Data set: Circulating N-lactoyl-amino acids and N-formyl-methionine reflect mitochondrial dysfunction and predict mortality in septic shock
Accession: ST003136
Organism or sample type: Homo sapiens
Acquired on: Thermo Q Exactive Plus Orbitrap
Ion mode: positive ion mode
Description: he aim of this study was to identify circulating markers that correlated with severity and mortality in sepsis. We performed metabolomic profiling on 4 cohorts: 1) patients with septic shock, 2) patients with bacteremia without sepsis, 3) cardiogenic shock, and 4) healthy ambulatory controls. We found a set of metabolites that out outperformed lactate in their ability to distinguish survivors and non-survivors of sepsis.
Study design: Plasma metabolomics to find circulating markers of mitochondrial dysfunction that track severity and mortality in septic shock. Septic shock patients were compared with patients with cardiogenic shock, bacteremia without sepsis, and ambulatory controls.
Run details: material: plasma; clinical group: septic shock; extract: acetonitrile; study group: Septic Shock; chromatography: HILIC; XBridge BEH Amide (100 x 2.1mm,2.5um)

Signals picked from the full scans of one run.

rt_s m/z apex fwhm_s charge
84 123.079 2.8e8 4 -
84 124.087 1.5e8 5 1
84 99.055 2.3e6 5 -
84 137.095 1.5e6 5 -
87 149.023 2.3e6 5 -
88 80.049 1.2e6 5 1
88 81.070 1.0e6 6 1
89 834.599 3.6e7 6 1
89 832.584 1.0e7 6 1
89 794.604 3.4e6 6 1
89 92.731 1.9e6 5 -
89 804.553 1.8e6 7 1
89 792.589 1.7e6 6 1
89 321.191 1.6e6 5 1
89 338.217 1.5e6 5 1
89 818.605 1.3e6 5 1
90 782.569 1.3e8 7 1
90 806.569 9.3e7 7 1
90 810.600 6.3e7 7 1
90 808.583 4.8e7 7 1
90 780.553 3.0e7 7 1
90 86.950 7.4e6 6 -
90 89.617 5.4e6 5 -
90 87.062 3.5e6 6 -
90 90.065 3.2e6 5 -
90 89.728 2.5e6 5 -
90 89.841 1.9e6 6 -
90 766.574 1.8e6 6 1
90 768.588 1.6e6 7 1
90 90.176 1.5e6 6 -
90 86.726 1.5e6 5 -
90 796.583 1.2e6 7 1
91 784.583 5.9e7 8 1
91 87.174 2.4e6 3 -
91 137.071 1.3e6 3 -
91 87.286 1.2e6 7 -
93 172.071 1.6e8 7 1
93 128.045 7.3e6 6 1
93 184.073 3.4e6 12 1
93 84.619 1.4e6 3 -
94 758.569 2.3e8 8 1
94 786.600 7.6e7 9 1
94 756.553 1.4e7 7 1
94 84.284 1.4e7 8 -
94 84.395 6.3e6 6 -
94 87.398 4.0e6 7 -
94 84.282 2.1e6 8 -
94 772.584 2.0e6 8 1
94 173.069 1.9e6 8 -
94 87.510 1.8e6 8 -
94 764.522 1.1e6 7 1
95 760.583 1.1e8 7 1
95 732.553 3.5e7 7 1
95 84.507 5.0e6 6 -
95 730.537 4.0e6 7 1
95 81.393 1.9e6 5 -
95 704.522 1.4e6 6 1
95 746.568 1.4e6 7 1
95 744.553 1.3e6 8 1
95 125.000 1.1e6 10 -
95 814.624 1.1e6 12 1
96 128.045 4.0e6 5 -
96 706.537 1.3e6 7 1
96 798.563 1.1e6 6 1
97 358.201 5.3e7 6 1
97 472.217 1.6e7 6 1
97 426.357 9.7e6 6 1
97 403.360 9.4e6 5 1
97 400.342 4.9e6 5 1
97 701.558 4.9e6 6 1
97 398.326 4.2e6 5 1
97 424.341 3.1e6 5 1
97 149.023 2.9e6 6 1
97 774.563 2.5e6 6 1
97 776.578 1.9e6 5 1
97 207.149 1.5e6 6 1
97 401.152 1.5e6 5 -
97 279.159 1.2e6 5 1
97 464.282 1.2e6 8 1
98 114.091 8.1e7 7 1
98 381.367 1.1e7 6 1
98 703.574 5.3e6 7 1
98 389.162 3.0e6 6 1
98 372.310 1.8e6 6 1
98 675.543 1.6e6 5 1
99 370.295 4.7e6 6 1
99 365.232 1.1e6 7 1
101 299.139 1.8e6 7 1
101 583.254 1.4e6 7 1
101 358.295 1.3e6 6 1
101 80.049 1.1e6 9 -
101 568.339 1.1e6 7 1
102 522.355 5.9e6 6 1
102 524.371 5.1e6 6 1
102 368.279 2.3e6 5 1
102 544.339 1.8e6 5 1
102 217.072 1.5e6 12 -
103 535.197 7.1e7 6 1
103 518.170 4.2e7 6 1
103 496.339 1.6e7 6 1
